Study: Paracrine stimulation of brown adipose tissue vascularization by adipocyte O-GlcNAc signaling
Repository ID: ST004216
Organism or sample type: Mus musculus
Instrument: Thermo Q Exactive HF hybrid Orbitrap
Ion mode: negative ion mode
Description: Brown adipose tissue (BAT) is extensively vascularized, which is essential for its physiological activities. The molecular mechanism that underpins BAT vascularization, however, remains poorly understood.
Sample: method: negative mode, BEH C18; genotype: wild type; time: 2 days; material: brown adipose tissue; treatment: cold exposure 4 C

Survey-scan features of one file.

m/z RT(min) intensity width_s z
297.9566 4.19 2.8e4 4 -
206.0822 4.19 2.0e4 4 -
274.9793 4.19 1.4e4 4 -
88.0404 4.23 3.5e4 60 -
126.9051 4.24 5.7e4 23 -
281.1075 4.24 3.9e4 92 -
145.0507 4.24 1.6e4 4 -
342.0878 4.25 2.1e5 3 1
134.0473 4.25 9.7e4 3 1
101.0244 4.25 9.2e4 6 -
332.0589 4.25 4.7e4 3 1
296.0821 4.25 2.8e4 2 -
359.0779 4.25 2.2e4 2 -
228.1240 4.25 2.2e4 3 -
130.0874 4.25 1.5e5 141 -
200.1292 4.25 1.3e5 3 1
161.0457 4.25 9.5e4 10 -
103.0401 4.25 7.8e4 7 -
111.0200 4.25 4.2e4 380 -
371.2299 4.25 4.0e4 2 1
327.1349 4.26 1.5e4 2 -
784.1533 4.28 1.9e4 3 1
222.0804 4.29 1.4e4 3 -
103.0401 4.29 7.6e4 3 -
126.9051 4.29 5.2e4 12 -
99.0087 4.29 1.4e4 2 -
158.9786 4.31 1.6e5 6 -
75.0087 4.31 1.0e5 24 -
495.1951 4.32 2.0e4 3 2
145.0507 4.32 1.8e4 5 -
161.0457 4.33 9.7e4 4 -
250.1083 4.33 4.0e4 3 1
326.2084 4.33 2.0e4 5 1
175.9595 4.33 1.7e4 259 -
294.1505 4.33 1.5e4 3 -
245.1504 4.34 1.9e4 3 -
129.9759 4.35 9.3e4 24 -
243.1711 4.35 3.9e4 4 1
208.9364 4.37 1.4e4 157 -
102.9568 4.39 4.2e4 13 -
236.0960 4.39 4.1e4 3 -
633.2049 4.40 5.0e4 3 1
530.7134 4.40 2.5e4 3 2
386.1754 4.40 1.9e4 2 -
112.9858 4.41 2.0e5 2 -
163.0766 4.41 1.7e4 3 -
145.0507 4.41 1.6e4 4 -
204.0665 4.43 5.8e4 3 1
102.9568 4.44 4.2e4 6 -
182.9886 4.44 2.3e4 31 -
101.0244 4.45 9.0e4 8 -
274.1115 4.45 1.3e4 3 -
285.0800 4.45 1.1e5 5 1
124.0404 4.46 6.7e4 26 -
135.0453 4.46 3.8e4 4 -
179.0561 4.46 1.8e4 15 -
438.1266 4.47 3.3e5 3 1
421.1365 4.47 2.4e5 3 1
411.1077 4.47 2.1e5 3 1
255.0886 4.47 2.0e5 3 1
375.1309 4.47 1.9e5 3 1
145.0507 4.47 1.7e4 4 -
103.0401 4.49 7.4e4 17 -
143.0714 4.49 2.4e4 10 -
294.1505 4.49 1.4e4 2 -
158.9786 4.50 1.5e5 18 -
75.0087 4.51 9.7e4 16 -
126.9051 4.51 4.9e4 3 -
87.0087 4.51 3.9e4 16 -
184.0979 4.51 3.5e4 3 1
145.0507 4.51 1.8e4 4 -
154.0511 4.51 1.3e4 9 -
101.0244 4.52 8.8e4 6 -
175.9687 4.53 2.4e4 225 -
329.1063 4.54 3.6e4 4 1
243.1711 4.56 7.0e4 3 1
436.1108 4.56 2.0e4 3 -
130.9923 4.58 7.3e4 122 -
250.1083 4.58 4.5e4 3 1
259.1384 4.58 2.3e4 3 -
129.9758 4.61 1.1e5 6 -
145.0507 4.61 1.7e4 4 -
417.1190 4.61 1.5e4 4 -
290.1719 4.63 4.3e4 3 1
307.1622 4.63 4.1e4 3 1
280.1430 4.63 2.6e4 3 1
150.0561 4.63 2.1e4 4 -
171.1028 4.65 6.4e4 10 1
129.9758 4.65 1.1e5 2 -
194.0458 4.65 7.9e4 3 -
145.0507 4.65 1.7e4 2 -
179.0561 4.66 1.8e4 7 -
212.1292 4.67 2.7e4 5 1
167.0350 4.67 2.4e4 5 -
179.0875 4.68 7.4e4 4 1
447.0931 4.68 4.2e4 4 1
145.0507 4.68 1.7e4 4 -
158.9786 4.70 1.5e5 3 -
161.0457 4.70 1.0e5 17 -
173.1183 4.70 1.9e4 5 -
143.9157 4.71 4.2e4 140 -
101.0244 4.72 9.0e4 11 -
174.0561 4.72 4.0e4 3 -
147.0300 4.76 1.4e4 39 -
273.1276 4.76 2.7e5 3 1
336.1233 4.76 1.7e4 2 -
129.9758 4.79 1.3e5 8 -
103.0401 4.79 7.3e4 9 -
126.9051 4.80 5.8e4 24 -
145.0507 4.81 2.0e4 5 -
225.1131 4.81 1.7e4 3 -
158.9786 4.82 1.5e5 46 -
100.9336 4.83 5.3e4 49 -
145.0507 4.84 1.9e4 5 -
147.0300 4.84 1.7e4 14 -
432.2098 4.85 6.8e4 4 1
405.1909 4.85 3.6e4 4 1
761.3879 4.85 2.5e4 3 2
415.2199 4.85 1.3e4 4 -
112.9857 4.86 2.6e5 14 -
138.0197 4.88 1.6e5 2 1
129.9758 4.88 1.2e5 4 -
179.0561 4.88 1.8e4 37 -
277.1555 4.90 2.9e4 3 1
101.0244 4.91 8.1e4 5 -
692.3078 4.92 1.4e4 3 1
227.1288 4.94 6.1e4 5 1
183.1026 4.94 4.9e4 4 1
784.1537 4.94 3.0e4 3 -
129.9758 4.95 1.2e5 2 -
112.9857 4.98 2.6e5 2 -
101.0244 4.98 8.6e4 4 -
216.1240 4.98 2.0e4 3 -
161.0457 4.99 9.8e4 14 -
215.1287 4.99 7.2e4 5 1
503.2466 4.99 3.1e4 3 1
99.9258 4.99 3.0e4 110 -
476.2278 4.99 2.0e4 3 -
75.0087 5.00 1.0e5 8 -
177.0718 5.00 1.6e4 13 -
195.1138 5.00 1.4e4 3 -
149.0769 5.02 1.1e5 3 1
391.1257 5.02 1.6e4 3 -
144.0456 5.03 1.4e5 5 -
129.9758 5.03 1.3e5 9 -
119.9470 5.04 1.1e5 55 -
249.0225 5.04 2.1e4 8 -
357.1204 5.05 2.0e4 3 -
420.1160 5.05 1.7e4 3 -
393.0969 5.05 1.5e4 2 -
144.0456 5.06 2.6e5 3 1
186.1136 5.06 2.1e5 3 1
225.1131 5.06 1.9e4 10 -
180.0667 5.07 1.9e4 3 -
126.9051 5.08 5.2e4 13 -
161.0456 5.09 9.7e4 5 -
356.2190 5.11 1.5e4 3 -
75.0087 5.12 9.9e4 2 -
101.0244 5.12 8.7e4 12 -
145.0507 5.12 1.8e4 16 -
277.1555 5.13 4.7e4 3 1
124.0404 5.15 6.8e4 62 -
283.1183 5.15 1.5e4 3 -
129.9758 5.18 1.4e5 4 -
185.1183 5.18 3.2e4 4 -
551.2310 5.18 1.5e4 2 -
227.1288 5.19 2.5e4 4 1
284.1288 5.19 1.8e4 3 -
283.0834 5.20 1.7e4 4 -
321.0438 5.22 3.4e5 3 1
103.0401 5.22 7.3e4 15 -
406.0213 5.22 3.6e4 3 1
145.0507 5.22 2.0e4 17 -
276.0909 5.24 4.0e4 3 -
299.0957 5.25 8.7e4 4 1
129.9758 5.28 1.4e5 3 -
343.1220 5.28 3.7e4 3 1
363.1997 5.29 2.2e4 3 -
346.2095 5.29 1.4e4 2 -
161.0456 5.30 9.9e4 7 -
169.0871 5.31 1.2e5 3 1
189.9316 5.31 2.5e4 241 -
226.1447 5.32 2.9e4 3 -
125.0972 5.32 2.0e4 4 -
277.1555 5.33 4.4e4 3 -
224.1291 5.34 4.9e4 7 1
206.1186 5.34 2.2e4 7 1
112.9857 5.36 3.0e5 4 -
129.9758 5.37 1.6e5 7 -
112.9857 5.40 3.0e5 2 -
159.1028 5.40 6.0e4 4 1
161.0456 5.40 1.0e5 7 -
151.0401 5.40 2.4e4 4 -
75.0087 5.41 9.9e4 7 -
121.9441 5.41 3.8e4 89 -
377.0699 5.43 2.3e4 3 -
321.1778 5.43 1.4e4 3 -
287.1432 5.45 5.5e4 3 1
129.9758 5.47 1.6e5 4 -
198.1136 5.47 5.7e4 8 1
